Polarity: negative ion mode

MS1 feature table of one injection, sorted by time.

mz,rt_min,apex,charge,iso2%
788.562,18.07,1.6e1,-,-
387.777,18.07,1.1e1,-,-
305.855,18.08,2.1e1,-,-
162.929,18.08,1.4e1,-,-
686.572,18.08,6.2e0,-,-
259.868,18.09,1.1e1,-,-
568.632,18.09,7.8e0,-,-
190.872,18.10,1.5e1,-,-
771.559,18.10,1.3e1,-,-
641.638,18.10,1.0e1,-,-
606.656,18.10,7.1e0,-,-
353.841,18.10,5.1e0,-,-
347.791,18.10,1.3e1,-,-
521.726,18.10,1.2e1,-,-
652.655,18.10,1.2e1,-,-
478.711,18.10,8.3e0,-,-
702.576,18.11,6.1e0,-,-
568.703,18.12,2.7e1,-,-
129.875,18.12,1.1e1,-,-
188.931,18.12,9.1e0,-,-
514.711,18.12,5.1e0,-,-
576.700,18.13,9.5e0,-,-
531.682,18.14,1.6e1,-,-
650.622,18.14,1.2e1,-,-
117.933,18.14,1.0e1,-,-
336.863,18.15,3.0e1,-,-
642.616,18.15,1.6e1,-,-
336.849,18.16,3.1e1,-,-
609.619,18.16,1.2e1,-,-
130.884,18.16,1.0e1,-,-
714.625,18.16,1.0e1,-,-
207.925,18.16,7.1e0,-,-
191.923,18.16,5.1e0,-,-
409.793,18.16,5.1e0,-,-
305.858,18.16,1.3e1,-,-
525.711,18.17,2.3e1,-,-
566.706,18.17,1.4e1,-,-
338.809,18.17,5.9e0,-,-
152.894,18.18,2.7e1,-,-
342.807,18.18,7.9e0,-,-
576.650,18.19,1.5e1,-,-
174.878,18.20,3.3e1,-,-
334.780,18.20,2.5e1,-,-
788.580,18.20,9.1e0,-,-
722.579,18.20,8.1e0,-,-
469.772,18.21,3.0e1,-,-
379.784,18.21,1.7e1,-,-
172.866,18.21,1.1e1,-,-
118.940,18.21,1.0e1,-,-
614.698,18.21,5.1e0,-,-
182.890,18.22,7.1e0,-,-
424.769,18.23,1.8e1,-,-
577.681,18.23,6.1e0,-,-
348.802,18.24,7.1e0,-,-
116.926,18.25,2.0e1,-,-
718.624,18.25,8.1e0,-,-
207.836,18.25,5.1e0,-,-
234.913,18.25,5.1e0,-,-
129.878,18.26,1.1e1,-,-
554.698,18.26,1.1e1,-,-
145.927,18.27,2.1e1,-,-
638.642,18.27,8.1e0,-,-
572.693,18.27,7.1e0,-,-
218.864,18.27,2.9e1,-,-
174.875,18.28,2.6e1,-,-
290.788,18.28,1.3e1,-,-
101.939,18.28,1.0e1,-,-
115.925,18.29,9.1e0,-,-
178.973,18.29,9.1e0,-,-
269.826,18.29,3.3e0,-,-
160.890,18.32,8.8e0,-,-
654.605,18.32,8.1e0,-,-
334.793,18.32,1.7e1,-,-
134.862,18.32,7.1e0,-,-
352.847,18.34,2.0e1,-,-
716.635,18.34,9.1e0,-,-
145.872,18.34,8.1e0,-,-
129.932,18.34,6.9e0,-,-
513.743,18.34,3.0e0,-,-
230.874,18.35,6.1e0,-,-
305.860,18.35,5.1e0,-,-
537.710,18.35,5.1e0,-,-
145.929,18.36,1.5e1,-,-
363.786,18.36,7.1e0,-,-
162.892,18.37,1.8e1,-,-
391.781,18.37,6.1e0,-,-
273.793,18.37,4.1e0,-,-
341.830,18.37,2.0e0,-,-
101.942,18.38,8.8e0,-,-
506.742,18.38,5.1e0,-,-
630.696,18.38,5.1e0,-,-
118.992,18.38,7.7e0,-,-
229.020,18.38,6.1e0,-,-
100.949,18.38,5.7e0,-,-
387.785,18.38,5.1e0,-,-
115.920,18.38,4.1e0,-,-
512.743,18.38,3.0e0,-,-
358.808,18.39,6.1e0,-,-
644.629,18.39,5.1e0,-,-
143.889,18.39,4.1e0,-,-
